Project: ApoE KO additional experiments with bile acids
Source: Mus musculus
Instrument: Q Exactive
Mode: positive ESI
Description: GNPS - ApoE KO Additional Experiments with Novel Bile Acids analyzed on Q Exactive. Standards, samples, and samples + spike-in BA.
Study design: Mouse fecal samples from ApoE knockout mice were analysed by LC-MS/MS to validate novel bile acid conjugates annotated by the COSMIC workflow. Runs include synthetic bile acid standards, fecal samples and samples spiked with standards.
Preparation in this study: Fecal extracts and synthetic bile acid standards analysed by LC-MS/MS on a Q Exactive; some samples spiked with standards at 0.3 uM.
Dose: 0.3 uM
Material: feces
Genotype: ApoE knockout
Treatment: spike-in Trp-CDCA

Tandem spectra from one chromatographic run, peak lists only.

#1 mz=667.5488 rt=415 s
m/z (Th)	Int.
60.0452	6
66.9892	3
90.9773	4
115.0371	12
123.0424	4
226.9512	6
264.2693	8
265.2727	8
324.3376	4
353.2670	13
382.1018	3
667.5482	100

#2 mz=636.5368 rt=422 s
m/z (Th)	Int.
82.0658	3
90.9773	4
122.0583	3
158.9648	4
164.9210	3
226.9523	4
250.2530	12
264.2690	39
282.2800	3
306.2762	3
332.2931	3
404.3524	3
572.5391	35
636.5366	100

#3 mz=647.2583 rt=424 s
m/z (Th)	Int.
137.0686	9
142.9387	24
164.9207	100
232.9081	38

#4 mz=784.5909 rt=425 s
m/z (Th)	Int.
76.9793	4
86.0969	6
90.9772	15
142.9385	17
158.9643	9
164.9207	100
184.0740	20
226.9522	9
232.9081	57
300.8953	13
445.4193	5
471.3764	6
668.3544	6
784.5932	34

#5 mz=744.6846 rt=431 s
m/z (Th)	Int.
64.9782	22
90.9775	6
200.9529	29
245.3078	8
252.2678	9
264.2688	29
292.3015	9
309.7176	7
309.7730	32
336.1640	6
409.2751	6
744.6866	100

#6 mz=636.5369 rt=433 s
m/z (Th)	Int.
78.0002	3
90.9776	10
119.9877	3
122.0581	4
142.9386	3
158.9647	8
226.9523	12
228.9577	8
250.2533	5
264.2688	16
296.9940	4
306.2799	4
572.5389	36
636.5376	100

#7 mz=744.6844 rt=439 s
m/z (Th)	Int.
64.9782	26
158.9635	7
200.9527	42
264.2693	18
279.0044	7
294.9711	7
335.6742	7
336.9267	13
494.2425	7
515.1091	8
543.5342	7
696.2277	7
720.9479	8
744.6847	100

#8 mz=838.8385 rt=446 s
m/z (Th)	Int.
90.9771	34
158.9643	48
226.9516	100
309.6775	6
362.9267	17
430.9133	12

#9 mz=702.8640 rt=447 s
m/z (Th)	Int.
90.9772	51
158.9642	54
226.9517	100
294.9398	6
362.9266	15
430.9130	4

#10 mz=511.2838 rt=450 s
m/z (Th)	Int.
90.9773	5
123.0420	13
142.9387	100
209.0791	7
223.0943	4
309.7441	6
309.7817	13

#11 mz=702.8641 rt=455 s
m/z (Th)	Int.
90.9772	42
158.9643	59
226.9518	100
294.9389	5
362.9265	16

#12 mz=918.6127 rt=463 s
m/z (Th)	Int.
90.9775	25
142.9390	10
158.9648	21
164.9207	100
226.9527	19
232.9081	66
264.2684	12
300.8966	21
305.0826	9
347.0950	41
365.1057	41
756.5594	11
830.4443	8
918.6193	42

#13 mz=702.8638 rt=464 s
m/z (Th)	Int.
90.9772	32
158.9642	40
226.9516	100
294.9384	5
362.9265	19

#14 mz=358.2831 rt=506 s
m/z (Th)	Int.
81.0707	7
95.0860	10
109.1015	11
121.1014	13
135.1172	8
136.1204	9
147.1178	8
161.1326	12
162.1368	9
175.1488	7
216.1834	9
248.1731	12
276.2039	11
358.2823	100

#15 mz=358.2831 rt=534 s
m/z (Th)	Int.
80.9489	10
81.0705	17
95.0859	11
109.1020	14
110.1050	10
133.1012	10
135.1171	12
136.1210	9
147.1178	9
148.1204	10
176.1521	9
216.1832	12
248.1718	10
358.2826	100
